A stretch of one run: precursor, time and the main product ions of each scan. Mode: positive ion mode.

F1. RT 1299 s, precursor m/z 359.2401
(185.0947, 66),
(251.2319, 52),
(277.9986, 55),
(299.1403, 36),
(309.3506, 36),
(312.7559, 123),
(314.0219, 51),
(316.8791, 1000),
(317.8122, 480),
(318.9984, 453),
(323.1641, 132),
(330.6736, 48)

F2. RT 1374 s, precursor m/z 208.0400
(160.9349, 135),
(165.9920, 717),
(166.9124, 1000)

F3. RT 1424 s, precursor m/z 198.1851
(83.0806, 467),
(86.1156, 179),
(93.0317, 380),
(95.0641, 276),
(99.9246, 110),
(107.1187, 195),
(109.1337, 269),
(121.1377, 308),
(137.0275, 163),
(141.0747, 103),
(151.0769, 156),
(155.9111, 855),
(156.9125, 1000),
(177.0117, 89)

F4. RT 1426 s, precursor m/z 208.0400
(127.1478, 301),
(161.0760, 84),
(165.9415, 690),
(166.9318, 1000),
(178.9756, 31)

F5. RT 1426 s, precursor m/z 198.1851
(72.0854, 83),
(93.0808, 148),
(95.1187, 195),
(97.0255, 342),
(98.1365, 79),
(100.0788, 119),
(109.0925, 77),
(123.1611, 76),
(135.1362, 62),
(141.1100, 122),
(156.0792, 496),
(156.9729, 1000),
(158.0160, 68),
(163.0150, 111)

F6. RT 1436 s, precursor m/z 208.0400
(127.0914, 356),
(161.0062, 67),
(165.0702, 32),
(165.9865, 743),
(166.9497, 1000),
(179.0048, 31)

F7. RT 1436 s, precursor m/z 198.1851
(67.0418, 109),
(83.1019, 411),
(93.1301, 137),
(95.0884, 185),
(97.1105, 570),
(107.0646, 247),
(109.0843, 178),
(127.9467, 184),
(135.1549, 122),
(139.1258, 151),
(141.1151, 134),
(155.0804, 104),
(155.9845, 509),
(156.9409, 1000)

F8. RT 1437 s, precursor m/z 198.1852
(68.9785, 232),
(79.0659, 155),
(83.0662, 369),
(93.1026, 340),
(95.1300, 364),
(106.9783, 250),
(109.1469, 128),
(114.1557, 212),
(138.0217, 123),
(141.0115, 126),
(141.9856, 114),
(155.1206, 91),
(155.9409, 421),
(156.9114, 1000)

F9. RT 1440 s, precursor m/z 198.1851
(69.0913, 218),
(79.0510, 114),
(81.1138, 242),
(95.1254, 306),
(97.1059, 240),
(107.0759, 264),
(109.1070, 101),
(111.1471, 201),
(114.1024, 122),
(137.0827, 94),
(140.9924, 85),
(155.9710, 462),
(156.9844, 1000),
(169.0781, 90)

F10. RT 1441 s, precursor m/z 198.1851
(78.9651, 184),
(81.0730, 348),
(83.0953, 514),
(95.1161, 254),
(97.1253, 546),
(100.0350, 182),
(107.0940, 184),
(121.1552, 287),
(125.1483, 211),
(128.1491, 202),
(155.9280, 647),
(156.9759, 1000),
(161.1997, 177),
(169.1519, 158)

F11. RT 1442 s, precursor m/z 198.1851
(81.1123, 251),
(97.0687, 259),
(100.0274, 194),
(107.1374, 244),
(109.1453, 171),
(122.9073, 125),
(125.0122, 112),
(128.1458, 97),
(138.1114, 177),
(141.1805, 137),
(156.0250, 736),
(156.8914, 1000),
(168.9330, 175),
(170.0643, 142)

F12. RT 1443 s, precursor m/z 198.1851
(72.0623, 122),
(81.0976, 147),
(83.0676, 322),
(95.1111, 89),
(97.0727, 335),
(110.0666, 76),
(111.0937, 109),
(123.0820, 120),
(125.1637, 120),
(138.1586, 82),
(141.1181, 105),
(151.1857, 104),
(156.0838, 397),
(156.9619, 1000)

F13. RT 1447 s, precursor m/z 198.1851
(83.0935, 444),
(84.9129, 77),
(93.1111, 193),
(97.0643, 482),
(98.0898, 75),
(107.1022, 375),
(114.1193, 154),
(123.0897, 73),
(137.1466, 97),
(151.1571, 154),
(155.0655, 273),
(155.9711, 686),
(156.8759, 1000),
(161.1941, 101)

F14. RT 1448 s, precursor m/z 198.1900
(79.0179, 84),
(86.0949, 71),
(95.0418, 218),
(97.0814, 391),
(107.0581, 308),
(109.0956, 184),
(111.1165, 132),
(141.0145, 132),
(142.1301, 64),
(151.0778, 104),
(155.0308, 77),
(155.9681, 626),
(157.0134, 1000),
(161.0924, 110)

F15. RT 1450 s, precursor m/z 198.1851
(83.0802, 344),
(86.0995, 120),
(107.1155, 235),
(109.0600, 225),
(111.0566, 219),
(112.1222, 84),
(121.0694, 293),
(126.1353, 67),
(151.1906, 103),
(155.0765, 90),
(155.9390, 390),
(156.9815, 1000),
(161.1749, 138),
(168.0367, 74)

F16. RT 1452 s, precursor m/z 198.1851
(79.0805, 261),
(81.0179, 340),
(83.0963, 909),
(107.0528, 303),
(109.1289, 172),
(128.1491, 143),
(141.1255, 248),
(142.1089, 202),
(155.0956, 117),
(155.9382, 812),
(156.9225, 1000),
(161.0428, 161),
(163.1055, 182),
(169.0816, 114)

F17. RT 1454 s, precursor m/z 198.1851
(83.0937, 369),
(84.0719, 86),
(91.1159, 102),
(95.0229, 280),
(97.0815, 694),
(97.9762, 119),
(109.1416, 92),
(111.0523, 188),
(114.0199, 137),
(135.1116, 108),
(141.1811, 106),
(154.9108, 132),
(155.9072, 613),
(156.9539, 1000)

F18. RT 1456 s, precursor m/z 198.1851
(95.0980, 120),
(100.1121, 75),
(114.1158, 106),
(119.0025, 42),
(121.1646, 268),
(123.1527, 63),
(128.0550, 109),
(135.1783, 92),
(141.1588, 61),
(155.9342, 330),
(156.9230, 1000),
(161.1924, 106),
(162.9632, 54),
(169.1961, 58)

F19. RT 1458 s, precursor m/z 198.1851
(79.1118, 178),
(93.0249, 251),
(95.0921, 208),
(97.0306, 487),
(100.1229, 115),
(107.1246, 202),
(111.1255, 215),
(114.1558, 134),
(121.1265, 340),
(138.0793, 85),
(155.9949, 442),
(156.8957, 1000),
(161.1204, 162),
(163.0779, 159)

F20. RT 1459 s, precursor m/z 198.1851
(97.0488, 634),
(100.1199, 145),
(107.0872, 222),
(121.1084, 398),
(123.1396, 95),
(124.0411, 84),
(128.1618, 236),
(137.0646, 96),
(141.1187, 234),
(142.1380, 137),
(155.0036, 133),
(155.9327, 394),
(156.8770, 1000),
(161.1157, 130)

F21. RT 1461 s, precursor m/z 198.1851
(97.0363, 424),
(100.1361, 114),
(107.1168, 311),
(109.1402, 157),
(111.1110, 172),
(121.1306, 299),
(125.1451, 109),
(138.0381, 141),
(141.1871, 184),
(142.1341, 100),
(151.1201, 138),
(152.0924, 93),
(156.0000, 622),
(156.9096, 1000)

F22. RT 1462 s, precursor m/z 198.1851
(93.0796, 176),
(96.1314, 85),
(100.1056, 79),
(109.0996, 102),
(111.1129, 185),
(123.0266, 62),
(124.1247, 71),
(127.0904, 80),
(138.1813, 85),
(138.8839, 113),
(155.1124, 126),
(156.0143, 431),
(156.9408, 1000),
(157.8316, 181)

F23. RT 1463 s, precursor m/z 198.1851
(81.0554, 331),
(83.0354, 490),
(95.1170, 508),
(97.0460, 385),
(100.0358, 152),
(107.0289, 258),
(114.0888, 154),
(121.0325, 192),
(128.1285, 147),
(138.1109, 120),
(141.1831, 162),
(151.0974, 145),
(156.0566, 564),
(156.9085, 1000)

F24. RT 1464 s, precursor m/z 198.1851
(92.9918, 33),
(97.0814, 55),
(107.1267, 51),
(109.1381, 16),
(121.1097, 23),
(124.0703, 12),
(124.9411, 13),
(137.1744, 19),
(154.9946, 14),
(155.9989, 66),
(156.8712, 144),
(158.1241, 13),
(163.1242, 16),
(198.1820, 1000)

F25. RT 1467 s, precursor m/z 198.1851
(79.0992, 73),
(81.1145, 372),
(96.0254, 81),
(107.0879, 266),
(111.1050, 113),
(114.1286, 137),
(121.1256, 408),
(125.0559, 96),
(141.0333, 75),
(152.1708, 58),
(154.9565, 71),
(155.9803, 560),
(156.8808, 1000),
(168.0598, 67)

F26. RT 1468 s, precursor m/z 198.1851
(79.1040, 124),
(83.0500, 342),
(86.0902, 118),
(100.1319, 178),
(107.0341, 326),
(111.0363, 119),
(121.1380, 242),
(128.0051, 158),
(135.1640, 151),
(139.1551, 130),
(141.0260, 216),
(142.1378, 156),
(155.8853, 382),
(156.9286, 1000)

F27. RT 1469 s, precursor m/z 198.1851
(69.0316, 186),
(93.0110, 203),
(97.0598, 425),
(107.0207, 195),
(109.0600, 118),
(114.1496, 88),
(121.1001, 206),
(122.1022, 51),
(135.1333, 48),
(155.9077, 383),
(156.9927, 1000),
(157.8845, 71),
(161.1939, 108),
(170.0311, 58)

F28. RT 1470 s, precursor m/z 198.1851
(81.0212, 433),
(83.0891, 534),
(86.0973, 159),
(97.0762, 608),
(109.1107, 165),
(114.1492, 105),
(125.1043, 167),
(128.0329, 273),
(138.0501, 206),
(140.8516, 152),
(155.9334, 617),
(156.9644, 1000),
(161.0620, 141),
(163.9561, 110)

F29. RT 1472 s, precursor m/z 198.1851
(69.0974, 128),
(72.0381, 145),
(81.0731, 276),
(83.0619, 519),
(97.1143, 346),
(107.0787, 323),
(128.1705, 125),
(135.1228, 108),
(138.1047, 101),
(141.0718, 175),
(142.1877, 127),
(154.9796, 165),
(156.0806, 613),
(156.8623, 1000)

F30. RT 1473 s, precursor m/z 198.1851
(72.0620, 78),
(83.1041, 610),
(93.0744, 232),
(97.0825, 358),
(100.0480, 138),
(107.0755, 432),
(109.1421, 75),
(113.9696, 146),
(123.1234, 119),
(128.1119, 115),
(141.1457, 269),
(155.9152, 416),
(156.8917, 1000),
(158.0271, 85)

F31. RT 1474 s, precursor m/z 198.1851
(79.0909, 107),
(81.1145, 253),
(86.0236, 103),
(97.0770, 404),
(109.0841, 74),
(111.1250, 65),
(125.0506, 71),
(133.0762, 41),
(134.9883, 36),
(141.1290, 247),
(142.1720, 46),
(155.9142, 311),
(156.9167, 1000),
(163.1106, 41)

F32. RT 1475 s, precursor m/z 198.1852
(69.0740, 225),
(79.1131, 109),
(81.0815, 208),
(93.0303, 245),
(97.0430, 350),
(107.0296, 205),
(111.0722, 101),
(123.0617, 285),
(124.9670, 112),
(134.8531, 101),
(137.1492, 132),
(141.1736, 263),
(156.0636, 612),
(156.9351, 1000)

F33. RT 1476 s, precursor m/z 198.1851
(72.0652, 73),
(81.0617, 243),
(95.1076, 128),
(97.0388, 337),
(98.1199, 73),
(100.1288, 189),
(110.1065, 99),
(111.0481, 169),
(114.0529, 124),
(141.1341, 139),
(151.0466, 80),
(156.0174, 386),
(156.9100, 1000),
(158.0925, 107)

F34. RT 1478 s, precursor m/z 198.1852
(97.0909, 484),
(100.0707, 159),
(107.1467, 277),
(109.1005, 207),
(111.0299, 112),
(114.0622, 115),
(121.1190, 159),
(125.0603, 132),
(128.0134, 94),
(141.1086, 81),
(155.0270, 74),
(155.9966, 457),
(156.9070, 1000),
(168.0790, 105)

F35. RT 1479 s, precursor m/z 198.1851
(91.0166, 88),
(100.0870, 189),
(107.0860, 296),
(111.1501, 120),
(121.1520, 203),
(123.1394, 151),
(138.1389, 64),
(141.0959, 109),
(152.1592, 124),
(154.9277, 191),
(155.9118, 388),
(156.8889, 1000),
(163.2057, 164),
(169.1499, 135)

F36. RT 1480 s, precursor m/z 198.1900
(81.0616, 20),
(93.0743, 32),
(107.1350, 51),
(121.1037, 53),
(125.0533, 15),
(135.0297, 18),
(137.0317, 12),
(151.1028, 25),
(156.0359, 60),
(156.9497, 138),
(160.9992, 15),
(163.0967, 13),
(168.8990, 19),
(198.1868, 1000)

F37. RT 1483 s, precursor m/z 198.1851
(83.1108, 516),
(93.1190, 250),
(100.0821, 148),
(107.1130, 177),
(109.0549, 160),
(121.0918, 231),
(124.1673, 52),
(125.1413, 128),
(135.0666, 71),
(142.1617, 77),
(151.0989, 154),
(156.0213, 311),
(156.8898, 1000),
(166.1401, 75)

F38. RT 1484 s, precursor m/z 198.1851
(83.0981, 488),
(85.9695, 166),
(93.0905, 247),
(97.0681, 562),
(100.1233, 118),
(107.1246, 337),
(111.1100, 218),
(114.1041, 138),
(121.0790, 266),
(138.1807, 121),
(141.1543, 126),
(142.1149, 121),
(156.0330, 440),
(156.8954, 1000)

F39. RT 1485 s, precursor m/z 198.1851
(97.1166, 556),
(105.0876, 76),
(107.1321, 443),
(111.1466, 173),
(114.1345, 238),
(121.0790, 267),
(123.1194, 127),
(128.1618, 108),
(137.0653, 136),
(138.0334, 109),
(140.9339, 150),
(155.9938, 376),
(156.9283, 1000),
(163.0894, 208)

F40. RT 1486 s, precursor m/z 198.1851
(69.0769, 188),
(81.0861, 199),
(93.1162, 228),
(95.1069, 233),
(97.1236, 254),
(98.0415, 84),
(100.0997, 106),
(111.0513, 169),
(123.0335, 169),
(125.1520, 173),
(137.0998, 95),
(151.1789, 118),
(156.0956, 438),
(156.9971, 1000)

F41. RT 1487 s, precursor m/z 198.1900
(93.1298, 82),
(95.0902, 217),
(97.0576, 448),
(100.1296, 170),
(106.9603, 189),
(109.1191, 80),
(121.1022, 226),
(125.0803, 124),
(141.0951, 245),
(155.0512, 216),
(156.0411, 246),
(156.9054, 1000),
(163.1989, 93),
(169.0740, 76)

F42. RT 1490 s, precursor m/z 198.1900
(79.0901, 166),
(81.0954, 208),
(83.1035, 551),
(97.0605, 362),
(111.1253, 210),
(135.1707, 121),
(141.0710, 79),
(153.8720, 105),
(155.8996, 543),
(156.9153, 1000),
(162.0504, 133),
(163.1276, 101),
(167.1884, 78),
(169.9236, 122)

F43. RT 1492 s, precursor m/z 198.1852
(81.1009, 43),
(93.1085, 18),
(97.1314, 68),
(111.0664, 22),
(123.1239, 12),
(125.0237, 8),
(137.0692, 7),
(138.0865, 13),
(141.0422, 21),
(155.9957, 41),
(156.8715, 103),
(161.0105, 10),
(169.1181, 19),
(198.1815, 1000)

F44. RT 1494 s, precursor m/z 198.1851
(69.0661, 231),
(86.0232, 229),
(92.9421, 177),
(97.1238, 407),
(111.0846, 130),
(114.0860, 92),
(121.0630, 154),
(123.1185, 84),
(128.1128, 123),
(139.1263, 126),
(140.8412, 107),
(155.1206, 104),
(156.0249, 249),
(156.9850, 1000)

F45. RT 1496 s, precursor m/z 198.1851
(85.9982, 95),
(97.0664, 373),
(107.0904, 242),
(109.0886, 171),
(114.0609, 299),
(125.1631, 102),
(128.0789, 90),
(140.9709, 174),
(155.0188, 113),
(155.8801, 443),
(156.9297, 1000),
(157.8317, 93),
(163.0068, 125),
(168.8061, 74)

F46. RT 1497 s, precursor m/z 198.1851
(100.0939, 133),
(107.0753, 306),
(108.9947, 183),
(111.1251, 192),
(114.1352, 138),
(123.0928, 106),
(137.0802, 58),
(139.1328, 62),
(155.0728, 113),
(156.0487, 538),
(157.0508, 1000),
(157.8743, 115),
(163.1553, 84),
(169.1303, 85)

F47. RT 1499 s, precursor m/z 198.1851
(86.0525, 83),
(107.1358, 279),
(109.0739, 131),
(123.1611, 100),
(128.1020, 95),
(135.0286, 156),
(141.0906, 184),
(151.1396, 126),
(153.0342, 132),
(155.0174, 105),
(155.9492, 462),
(156.9946, 1000),
(169.0311, 115),
(170.1563, 57)

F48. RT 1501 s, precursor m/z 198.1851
(81.1054, 228),
(83.0904, 396),
(96.0925, 111),
(110.0260, 107),
(112.1201, 99),
(114.1218, 132),
(121.0838, 137),
(128.1445, 110),
(137.1063, 89),
(141.1017, 278),
(151.1851, 139),
(155.0965, 203),
(156.0127, 609),
(156.9736, 1000)

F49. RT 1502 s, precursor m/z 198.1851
(79.1028, 24),
(83.0557, 37),
(97.1283, 69),
(107.1308, 35),
(109.1275, 18),
(123.1169, 14),
(125.0973, 15),
(141.1468, 19),
(150.9906, 20),
(154.9207, 6),
(155.9721, 34),
(156.9382, 101),
(171.2184, 6),
(198.1819, 1000)

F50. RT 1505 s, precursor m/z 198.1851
(67.0001, 201),
(69.0546, 268),
(79.0488, 209),
(81.0997, 336),
(93.0602, 220),
(95.0764, 246),
(97.0687, 508),
(100.1181, 183),
(114.1459, 122),
(121.1157, 308),
(128.1678, 131),
(135.1071, 143),
(156.0011, 507),
(156.9397, 1000)

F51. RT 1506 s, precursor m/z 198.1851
(79.0961, 185),
(83.0989, 675),
(86.1220, 79),
(97.1218, 372),
(110.0312, 74),
(110.9710, 204),
(121.1439, 263),
(123.0885, 153),
(128.1576, 157),
(141.1207, 221),
(155.9384, 352),
(156.9144, 1000),
(157.9870, 89),
(168.1715, 74)

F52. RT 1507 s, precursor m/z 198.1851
(72.0630, 74),
(83.1101, 343),
(93.1097, 104),
(97.0839, 578),
(100.1399, 188),
(109.1388, 74),
(111.0446, 216),
(121.1134, 183),
(138.0522, 71),
(141.0490, 172),
(155.1446, 128),
(156.1033, 693),
(156.9910, 1000),
(163.1818, 105)

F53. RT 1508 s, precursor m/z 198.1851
(81.0377, 27),
(114.1494, 12),
(121.0828, 26),
(125.0841, 15),
(128.1617, 26),
(137.9964, 10),
(139.1120, 11),
(141.0999, 15),
(152.1246, 11),
(155.1195, 14),
(156.0451, 68),
(156.8421, 105),
(158.0555, 12),
(198.1838, 1000)

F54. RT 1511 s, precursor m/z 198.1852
(83.1007, 492),
(95.1279, 311),
(97.1049, 437),
(100.0298, 81),
(109.1418, 87),
(111.1419, 162),
(128.1450, 72),
(135.1169, 61),
(137.1493, 58),
(141.1034, 63),
(154.9242, 99),
(155.9987, 310),
(156.9113, 1000),
(157.8951, 194)

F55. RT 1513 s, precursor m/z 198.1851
(69.0911, 203),
(72.0399, 123),
(86.0592, 95),
(100.1282, 151),
(107.0804, 240),
(109.0304, 165),
(111.1082, 164),
(114.0530, 182),
(121.1062, 290),
(135.1598, 172),
(155.0804, 101),
(155.9674, 571),
(156.9902, 1000),
(162.7971, 116)

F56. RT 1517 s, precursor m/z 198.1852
(69.0782, 214),
(81.0901, 195),
(93.1203, 208),
(97.1222, 453),
(98.9937, 109),
(107.0857, 256),
(109.0853, 132),
(142.1439, 103),
(150.1268, 93),
(150.9761, 122),
(156.1584, 334),
(156.9569, 1000),
(161.0646, 107),
(163.2019, 166)

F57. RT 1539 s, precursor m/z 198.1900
(67.0478, 89),
(79.0811, 124),
(81.0957, 357),
(97.0127, 725),
(100.0655, 119),
(107.0395, 351),
(111.0314, 128),
(124.0919, 112),
(125.0574, 181),
(128.0304, 149),
(138.1162, 106),
(142.1749, 137),
(155.9095, 243),
(157.0028, 1000)

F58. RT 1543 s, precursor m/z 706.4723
(247.2289, 230),
(291.1018, 751),
(327.0355, 298),
(453.0725, 575),
(454.0283, 260),
(535.1002, 346),
(558.6445, 193),
(579.2060, 1000),
(580.4450, 348),
(636.9108, 325),
(659.0041, 283),
(660.8007, 621),
(661.3113, 201),
(662.1753, 214)

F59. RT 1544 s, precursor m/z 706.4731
(247.1101, 250),
(291.1409, 857),
(327.1016, 300),
(453.1294, 718),
(535.0755, 314),
(579.2906, 1000),
(580.4822, 300),
(581.1332, 154),
(637.0206, 152),
(659.3132, 125),
(660.1385, 106),
(661.1843, 636),
(661.8699, 193),
(677.2341, 121)

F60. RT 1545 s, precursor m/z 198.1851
(79.0601, 186),
(80.9986, 342),
(93.1078, 194),
(95.0412, 257),
(100.0611, 137),
(107.0801, 332),
(109.0678, 129),
(111.1179, 283),
(123.1463, 126),
(141.0906, 168),
(155.9883, 237),
(157.0061, 1000),
(165.1879, 80),
(169.1160, 131)

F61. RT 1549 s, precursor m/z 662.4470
(247.1679, 296),
(291.2140, 964),
(334.9813, 454),
(403.1473, 288),
(459.0578, 225),
(491.1113, 269),
(526.7482, 498),
(594.5637, 193),
(607.3068, 191),
(614.8703, 350),
(615.7297, 405),
(616.7602, 180),
(617.2909, 1000),
(618.2435, 266)

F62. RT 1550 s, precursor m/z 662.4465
(247.2258, 326),
(291.0953, 1000),
(335.0004, 359),
(397.2817, 155),
(458.8932, 277),
(491.1701, 230),
(524.6110, 150),
(529.1630, 175),
(551.3701, 152),
(594.5905, 462),
(607.2981, 160),
(614.9780, 276),
(616.2603, 243),
(617.2415, 628)

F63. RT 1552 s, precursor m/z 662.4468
(291.1930, 971),
(334.9279, 334),
(359.3223, 250),
(361.1422, 232),
(491.2310, 435),
(526.7092, 251),
(545.2744, 239),
(594.2869, 226),
(604.5650, 329),
(615.2961, 288),
(616.3173, 392),
(617.2863, 1000),
(618.1761, 379),
(626.7537, 219)

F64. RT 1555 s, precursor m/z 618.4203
(205.1008, 140),
(235.1698, 138),
(255.2668, 135),
(273.2334, 139),
(291.1495, 952),
(292.0024, 154),
(317.2401, 204),
(335.0328, 293),
(359.2153, 164),
(446.8078, 274),
(447.3376, 335),
(448.1562, 141),
(573.0732, 1000),
(574.3088, 186)

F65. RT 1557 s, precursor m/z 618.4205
(209.0820, 179),
(235.0479, 219),
(247.2147, 414),
(291.2906, 917),
(447.1212, 410),
(448.1360, 208),
(480.7412, 284),
(482.6676, 215),
(550.9057, 181),
(558.8171, 224),
(572.0518, 191),
(572.6619, 271),
(573.3231, 1000),
(574.2057, 236)

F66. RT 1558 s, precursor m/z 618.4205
(247.1971, 246),
(291.2077, 1000),
(299.0822, 99),
(335.1150, 153),
(447.0810, 574),
(516.2936, 88),
(529.1345, 146),
(549.2653, 144),
(550.2747, 111),
(550.9421, 234),
(571.9046, 134),
(572.6298, 162),
(573.2034, 976),
(574.0786, 200)

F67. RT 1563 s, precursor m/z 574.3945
(188.9998, 47),
(205.1634, 51),
(209.0390, 128),
(247.2693, 250),
(291.0895, 430),
(315.2420, 74),
(335.2976, 158),
(403.1797, 679),
(404.2175, 67),
(414.3895, 62),
(438.6860, 89),
(506.7978, 78),
(529.0854, 1000),
(530.2017, 94)

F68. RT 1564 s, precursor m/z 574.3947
(209.0047, 348),
(247.0767, 216),
(273.3253, 97),
(291.2010, 774),
(315.1924, 139),
(335.1652, 469),
(403.0919, 968),
(404.1396, 181),
(506.0926, 99),
(506.9847, 114),
(527.0732, 125),
(529.1091, 1000),
(530.1129, 351),
(531.7734, 109)

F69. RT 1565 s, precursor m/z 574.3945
(208.9604, 182),
(211.2033, 104),
(216.9188, 152),
(219.2120, 172),
(291.3241, 657),
(292.0645, 111),
(335.2701, 175),
(403.0811, 844),
(406.2915, 116),
(438.6566, 98),
(449.0055, 114),
(527.7600, 183),
(529.1451, 1000),
(529.8693, 418)

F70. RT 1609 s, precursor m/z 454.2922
(211.0886, 279),
(254.2275, 272),
(317.0398, 258),
(384.3331, 381),
(385.0272, 1000),
(386.1077, 287),
(386.8555, 311),
(394.2024, 268),
(395.0254, 437),
(396.1186, 486),
(397.0576, 355),
(408.1531, 657),
(411.2264, 493),
(414.3645, 263)

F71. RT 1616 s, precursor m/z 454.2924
(317.0524, 302),
(336.2076, 255),
(339.1329, 144),
(349.0659, 148),
(371.3090, 138),
(385.1113, 1000),
(386.0183, 562),
(394.8604, 183),
(395.4440, 188),
(399.2043, 184),
(408.3853, 202),
(411.1309, 439),
(418.0179, 188),
(429.2395, 282)

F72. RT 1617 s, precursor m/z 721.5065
(226.9278, 229),
(343.2141, 243),
(449.0354, 263),
(469.1516, 316),
(528.6068, 227),
(533.3495, 235),
(583.5427, 591),
(584.6251, 671),
(585.5695, 381),
(594.1914, 259),
(595.0844, 1000),
(651.6323, 466),
(652.6578, 438),
(675.0922, 435)

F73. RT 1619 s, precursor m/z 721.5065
(327.1855, 271),
(343.0878, 568),
(469.2638, 597),
(498.7552, 349),
(583.7454, 265),
(584.6569, 1000),
(594.3990, 435),
(595.2457, 490),
(596.3124, 265),
(606.0569, 252),
(652.6343, 742),
(675.7635, 365),
(676.2693, 286),
(698.5323, 438)

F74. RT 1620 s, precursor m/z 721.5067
(449.0059, 312),
(469.0446, 741),
(583.5645, 744),
(584.8868, 1000),
(595.1953, 875),
(595.9688, 342),
(651.7108, 572),
(652.3832, 539),
(654.2388, 314),
(662.0307, 423),
(673.9427, 378),
(674.8075, 333),
(684.9182, 425),
(685.6010, 342)

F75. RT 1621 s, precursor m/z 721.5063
(331.4069, 242),
(391.0808, 365),
(454.2888, 214),
(469.1515, 378),
(533.9435, 243),
(582.6496, 276),
(583.6664, 381),
(584.6131, 396),
(595.0839, 1000),
(596.3891, 222),
(651.7416, 474),
(652.6024, 438),
(654.2570, 216),
(661.1670, 209)

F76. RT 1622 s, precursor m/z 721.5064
(328.0479, 202),
(343.1736, 209),
(447.7802, 219),
(448.8238, 245),
(499.5858, 264),
(515.4929, 216),
(517.4991, 215),
(583.5023, 1000),
(595.3883, 548),
(652.3680, 432),
(653.0608, 323),
(674.4854, 414),
(675.4059, 212),
(676.4025, 190)

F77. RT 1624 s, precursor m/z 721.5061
(330.8303, 576),
(331.3492, 528),
(343.1069, 805),
(469.1706, 607),
(516.7357, 544),
(526.9680, 453),
(550.4751, 622),
(583.5731, 589),
(584.8622, 1000),
(594.8248, 450),
(651.5992, 995),
(652.7484, 981),
(661.2133, 674),
(673.9566, 924)

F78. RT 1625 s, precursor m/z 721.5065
(343.2080, 472),
(447.6791, 190),
(553.4717, 174),
(584.8552, 226),
(585.7319, 284),
(594.2548, 579),
(595.1988, 1000),
(595.7133, 258),
(596.4107, 229),
(652.1702, 497),
(652.7485, 301),
(653.6879, 275),
(675.8102, 572),
(684.8709, 200)

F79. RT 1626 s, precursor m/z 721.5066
(331.1832, 362),
(448.1712, 259),
(448.9729, 345),
(469.2645, 855),
(583.6053, 939),
(584.7207, 439),
(585.7182, 208),
(594.9263, 739),
(651.6191, 272),
(652.4532, 241),
(653.8907, 425),
(654.7158, 413),
(662.2217, 202),
(674.6570, 1000)

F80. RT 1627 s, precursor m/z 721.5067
(331.1530, 464),
(402.7892, 289),
(413.3385, 335),
(469.1297, 291),
(469.9732, 282),
(584.6052, 740),
(595.2529, 689),
(604.8221, 295),
(651.6293, 331),
(653.6133, 271),
(674.7836, 648),
(675.6951, 345),
(685.4363, 1000),
(698.8174, 358)

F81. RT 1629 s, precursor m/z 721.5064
(327.0421, 225),
(343.1501, 237),
(448.8296, 188),
(469.1679, 259),
(579.2217, 227),
(583.5819, 580),
(594.8659, 306),
(595.4256, 203),
(596.2915, 174),
(651.6676, 168),
(652.5258, 1000),
(653.8024, 181),
(673.8471, 208),
(675.0974, 273)

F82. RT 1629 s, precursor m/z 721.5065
(343.0675, 748),
(414.2228, 319),
(448.7484, 729),
(454.2528, 377),
(506.0544, 384),
(583.0582, 351),
(583.6526, 969),
(584.5728, 1000),
(594.4294, 528),
(595.2213, 704),
(595.9034, 366),
(652.6782, 752),
(673.9592, 360),
(675.2952, 562)

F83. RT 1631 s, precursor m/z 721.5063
(327.0216, 445),
(331.2569, 527),
(413.2410, 396),
(447.9682, 643),
(516.6580, 479),
(517.5959, 402),
(583.7053, 766),
(584.9556, 954),
(594.1199, 573),
(595.1538, 592),
(651.7151, 415),
(652.7413, 776),
(654.3709, 655),
(674.5826, 1000)

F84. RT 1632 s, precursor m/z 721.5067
(331.0207, 637),
(364.4259, 289),
(469.2494, 1000),
(514.1872, 361),
(583.2119, 333),
(583.8976, 351),
(584.8923, 852),
(594.5140, 824),
(595.1103, 562),
(652.5535, 953),
(656.8588, 259),
(661.8148, 418),
(662.4709, 291),
(674.0215, 239)

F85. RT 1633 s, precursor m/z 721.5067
(331.1499, 407),
(413.3985, 373),
(448.7600, 317),
(582.5372, 343),
(583.5908, 1000),
(585.9863, 271),
(594.3404, 319),
(595.3353, 344),
(651.5975, 739),
(652.5865, 829),
(653.8501, 768),
(674.6541, 625),
(676.3254, 573),
(685.5438, 366)

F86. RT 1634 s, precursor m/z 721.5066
(331.0872, 295),
(453.1726, 260),
(467.3515, 232),
(468.7235, 226),
(469.2299, 347),
(583.8076, 716),
(584.7537, 1000),
(585.4923, 315),
(594.7682, 218),
(595.3277, 372),
(652.4967, 401),
(673.2351, 211),
(675.8249, 216),
(685.1548, 410)

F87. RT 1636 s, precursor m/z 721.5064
(331.1769, 339),
(343.0117, 887),
(413.2284, 880),
(448.6984, 313),
(453.2565, 295),
(498.4310, 386),
(515.7679, 344),
(545.2465, 286),
(583.4780, 978),
(584.2401, 508),
(595.3466, 1000),
(652.4108, 336),
(654.5876, 315),
(675.0042, 409)

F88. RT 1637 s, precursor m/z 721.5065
(343.1208, 161),
(447.7495, 210),
(448.7587, 169),
(515.5380, 164),
(583.6110, 1000),
(584.7086, 278),
(593.9495, 231),
(594.8774, 175),
(595.4225, 210),
(603.7592, 194),
(652.6174, 301),
(673.7050, 198),
(674.7010, 207),
(675.6026, 171)

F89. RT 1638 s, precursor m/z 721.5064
(414.1847, 628),
(430.7730, 689),
(448.9452, 405),
(469.1557, 666),
(498.6726, 386),
(583.7156, 812),
(584.6857, 1000),
(595.3633, 485),
(596.3860, 428),
(651.4783, 450),
(652.3743, 400),
(653.0980, 591),
(674.1360, 797),
(675.0510, 559)

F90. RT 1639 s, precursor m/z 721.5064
(343.0360, 221),
(413.2712, 175),
(450.5314, 181),
(469.1423, 291),
(580.3806, 260),
(583.6570, 326),
(584.7190, 1000),
(594.3371, 222),
(594.9626, 241),
(652.5010, 196),
(656.5401, 221),
(673.5394, 193),
(674.8336, 207),
(677.0488, 226)

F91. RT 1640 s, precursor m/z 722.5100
(327.2010, 567),
(453.1153, 381),
(505.8938, 259),
(579.2772, 471),
(584.8043, 296),
(586.7161, 298),
(594.4311, 322),
(595.2563, 275),
(596.1411, 533),
(605.3500, 313),
(652.5024, 1000),
(664.1649, 296),
(675.4888, 330),
(676.3035, 707)

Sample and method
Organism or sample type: Thalassiosira pseudonana
Instrument: Thermo Scientific LTQ FT Ultra
Study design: The study characterizes dissolved organic matter produced by the diatom Thalassiosira pseudonana using untargeted metabolomics. It profiles both intracellular (endo) and extracellular (exo) metabolites.
Preparation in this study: Extracts reconstituted in 90:10 water:acetonitrile; reverse-phase Synergi Fusion-RP column; LTQ FT Ultra, ESI positive, m/z 100-1000.
Sample: extract: 90:10 water:acetonitrile; method: reverse phase LC, LTQ FT Ultra, ESI positive
Data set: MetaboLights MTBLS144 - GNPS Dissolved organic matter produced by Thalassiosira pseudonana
